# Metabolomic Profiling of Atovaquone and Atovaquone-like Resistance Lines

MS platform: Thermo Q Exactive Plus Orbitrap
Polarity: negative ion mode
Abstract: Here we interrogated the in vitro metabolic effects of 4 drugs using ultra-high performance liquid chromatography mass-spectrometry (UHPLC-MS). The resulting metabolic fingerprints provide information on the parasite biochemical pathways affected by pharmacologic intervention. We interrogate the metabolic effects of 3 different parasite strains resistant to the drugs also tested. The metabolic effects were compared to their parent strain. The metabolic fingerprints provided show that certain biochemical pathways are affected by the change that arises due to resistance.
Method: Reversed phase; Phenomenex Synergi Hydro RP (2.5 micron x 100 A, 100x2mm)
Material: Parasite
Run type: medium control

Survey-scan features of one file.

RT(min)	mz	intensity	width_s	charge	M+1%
0.27	96.969	3.6e5	6	-	-
0.40	96.969	3.8e5	8	-	-
0.64	96.969	4.5e5	19	-	-
0.74	236.992	3.2e5	5	1	4
0.74	176.981	2.7e5	5	1	4
0.74	202.987	1.5e5	7	1	6
0.74	274.918	1.0e5	10	-	-
0.74	258.940	8.7e4	5	-	-
0.75	245.034	1.1e5	6	1	12
0.76	501.026	4.5e5	4	1	30
0.76	517.003	2.9e5	4	1	22
0.76	187.010	2.1e5	4	1	7
0.76	485.048	1.8e5	4	1	44
0.76	220.996	1.7e5	5	1	8
0.76	229.056	1.4e5	5	1	9
0.76	318.993	1.4e5	4	1	24
0.76	379.004	1.3e5	4	1	29
0.76	394.981	8.7e4	4	-	-
0.76	334.970	8.7e4	4	-	-
0.76	532.981	8.0e4	4	-	-
0.77	301.026	4.6e5	4	1	22
0.77	329.021	1.5e5	4	1	20
0.78	583.029	1.1e5	3	1	39
0.78	599.007	8.2e4	4	1	32
0.79	441.018	4.5e5	3	1	16
0.79	202.028	3.7e5	6	-	-
0.79	507.043	3.4e5	3	1	28
0.79	523.020	3.0e5	3	1	23
0.79	425.040	2.5e5	3	1	29
0.79	456.995	1.6e5	3	1	12
0.79	538.998	1.3e5	3	1	15
0.79	116.972	1.0e5	2	-	-
0.79	269.013	9.8e4	4	-	-
0.80	284.029	3.4e5	8	1	25
0.80	605.024	1.8e5	3	1	22
0.80	589.046	1.4e5	5	1	42
0.80	687.027	1.0e5	4	1	32
0.80	96.960	9.2e4	2	-	-
0.80	621.001	8.4e4	3	-	-
0.80	671.049	8.3e4	4	1	38
0.80	140.999	8.0e4	2	-	-
0.83	463.012	6.3e5	8	1	12
0.83	545.015	3.8e5	16	1	17
0.83	627.018	2.7e5	21	-	-
0.84	529.037	5.2e5	10	1	23
0.84	611.041	2.7e5	19	1	26
0.84	693.044	1.8e5	9	1	27
0.84	709.021	1.7e5	18	1	21
0.84	116.972	1.3e5	7	-	-
0.84	775.047	1.1e5	11	-	-
0.87	141.000	2.3e5	6	-	-
0.87	791.025	1.3e5	9	1	22
0.87	131.082	1.1e5	5	-	-
0.97	141.033	2.7e5	9	-	-
1.00	158.939	1.3e5	16	-	-
1.01	141.047	9.0e4	6	-	-
1.02	121.030	2.1e5	6	-	-
1.03	141.005	1.6e5	8	-	-
1.03	140.987	1.1e5	5	-	-
1.04	665.123	1.8e5	20	-	-
1.04	131.082	9.6e4	15	-	-
1.05	140.999	3.1e5	2	-	-
1.05	140.987	1.1e5	2	-	-
1.05	256.111	8.5e4	21	-	-
1.06	141.047	1.5e5	3	-	-
1.06	140.995	8.9e4	6	-	-
1.07	747.126	1.7e5	20	1	28
1.09	141.004	1.9e5	2	-	-
1.10	217.003	2.7e5	4	-	-
1.10	141.047	1.4e5	9	-	-
1.10	140.996	1.3e5	2	-	-
1.10	154.062	8.7e4	14	-	-
1.10	141.051	8.6e4	5	-	-
1.11	141.029	2.2e5	10	-	-
1.11	141.038	1.7e5	4	-	-
1.11	701.023	1.1e5	11	-	-
1.12	764.027	1.7e5	12	2	52
1.12	140.997	1.3e5	3	-	-
1.13	756.040	3.8e5	11	1	20
1.13	797.543	1.9e5	13	-	-
1.13	756.542	1.5e5	13	2	51
1.13	555.113	1.3e5	12	-	-
1.13	715.540	1.2e5	13	-	-
1.13	637.116	1.2e5	12	1	24
1.14	141.000	3.6e5	3	-	-
1.14	682.025	1.1e5	4	-	-
1.14	719.120	8.2e4	17	-	-
1.16	537.016	1.9e5	16	-	-
1.16	723.025	1.3e5	8	2	54
1.17	240.080	2.0e5	2	-	-
1.17	674.037	1.6e5	13	-	-
1.17	131.046	1.5e5	2	-	-
1.17	140.779	1.0e5	6	-	-
1.19	104.035	2.1e5	3	-	-
1.23	131.046	4.7e5	4	-	-
1.24	118.051	2.5e5	2	-	-
1.24	140.994	1.1e5	7	-	-
1.25	104.035	4.7e5	2	-	-
1.25	582.980	1.8e5	13	-	-
1.25	500.977	1.6e5	5	-	-
1.25	746.986	1.3e5	5	-	-
1.25	418.974	1.3e5	6	-	-
1.25	619.020	1.2e5	17	-	-
1.25	127.996	1.2e5	6	-	-
1.25	743.069	1.0e5	3	-	-
1.26	146.065	4.0e5	2	-	-
1.26	291.007	3.7e5	17	-	-
1.26	373.010	3.6e5	17	1	11
1.26	333.054	3.2e5	16	1	15
1.26	664.983	1.7e5	13	1	27
1.26	497.060	1.7e5	17	-	-
1.26	478.985	1.6e5	6	-	-
1.26	140.779	1.5e5	6	-	-
1.26	693.044	1.4e5	4	-	-
1.26	787.071	1.3e5	6	-	-
1.26	661.067	9.5e4	16	-	-
1.26	730.049	8.1e4	5	-	-
1.27	529.037	4.9e5	5	1	26
1.27	251.051	4.2e5	6	-	-
1.27	709.021	3.1e5	5	1	26
1.27	271.081	2.9e5	4	-	-
1.27	415.057	2.9e5	5	1	19
1.27	596.053	2.6e5	6	-	-
1.27	284.029	2.6e5	5	1	25
1.27	681.097	2.5e5	4	1	29
1.27	517.090	2.5e5	4	-	-
1.27	353.084	2.5e5	5	-	-
1.27	611.041	2.4e5	5	1	30
1.27	309.104	2.2e5	21	1	16
1.27	678.057	2.1e5	4	-	-
1.27	455.013	2.1e5	17	-	-
1.27	599.093	2.0e5	3	1	41
1.27	763.100	1.8e5	5	-	-
1.27	791.024	1.7e5	5	-	-
1.27	735.057	1.5e5	6	-	-
1.27	560.989	1.4e5	5	-	-
1.27	724.995	1.1e5	6	-	-
1.27	564.077	1.1e5	5	-	-
1.27	216.028	1.1e5	6	-	-
1.27	566.043	9.6e4	6	-	-
1.27	561.125	8.8e4	5	-	-
1.27	475.032	8.7e4	9	-	-
1.27	646.080	8.3e4	3	-	-
1.27	648.046	8.0e4	6	-	-
1.28	318.068	6.1e5	4	-	-
1.28	145.098	5.7e5	8	-	-
1.28	459.058	5.3e5	6	-	-
1.28	432.047	5.2e5	6	1	13
1.28	263.097	3.6e5	4	-	-
1.28	514.050	3.5e5	6	1	17
1.28	623.064	2.8e5	6	1	24
1.28	400.071	2.8e5	5	-	-
1.28	407.045	2.8e5	6	-	-
1.28	705.067	2.4e5	6	-	-
1.28	209.004	2.4e5	24	-	-
1.28	435.087	2.4e5	5	-	-
1.28	397.119	2.3e5	5	-	-
1.28	202.026	2.2e5	6	-	-
1.28	622.069	2.2e5	6	-	-
1.28	174.101	2.1e5	5	-	-
1.28	222.135	1.9e5	4	-	-
1.28	425.004	1.9e5	7	-	-
1.28	369.076	1.9e5	5	-	-
1.28	258.047	1.8e5	4	-	-
1.28	347.216	1.7e5	3	-	-
1.28	507.007	1.6e5	6	-	-
1.28	482.074	1.5e5	5	-	-
1.28	484.040	1.4e5	7	-	-
1.28	340.050	1.4e5	3	-	-
1.28	342.065	1.4e5	5	-	-
1.28	155.032	1.4e5	6	-	-
1.28	589.011	1.4e5	6	-	-
1.28	669.168	1.3e5	6	-	-
1.28	396.983	1.2e5	5	-	-
1.28	256.105	1.2e5	5	-	-
1.28	774.075	1.2e5	6	-	-
1.28	533.204	1.1e5	4	-	-
1.28	396.147	1.1e5	5	-	-
1.28	579.063	1.0e5	21	-	-
1.28	577.103	1.0e5	5	-	-
1.28	413.096	9.8e4	6	-	-
1.28	479.122	9.6e4	5	-	-
1.28	422.053	9.3e4	5	-	-
1.28	231.059	8.7e4	5	-	-
1.28	615.207	8.5e4	4	-	-
1.29	528.066	5.2e5	6	1	17
1.29	321.080	4.1e5	7	1	13
1.29	343.001	3.0e5	9	-	-
1.29	320.034	2.8e5	6	-	-
1.29	610.069	2.8e5	6	1	19
1.29	402.037	2.4e5	6	-	-
1.29	314.144	2.4e5	6	-	-
1.29	489.048	2.1e5	6	-	-
1.29	704.073	2.0e5	5	-	-
1.29	692.073	1.9e5	6	-	-
1.29	571.051	1.8e5	6	-	-
1.29	587.164	1.5e5	6	-	-
1.29	505.161	1.5e5	6	-	-
1.29	653.054	1.4e5	6	-	-
1.29	760.060	1.3e5	6	-	-
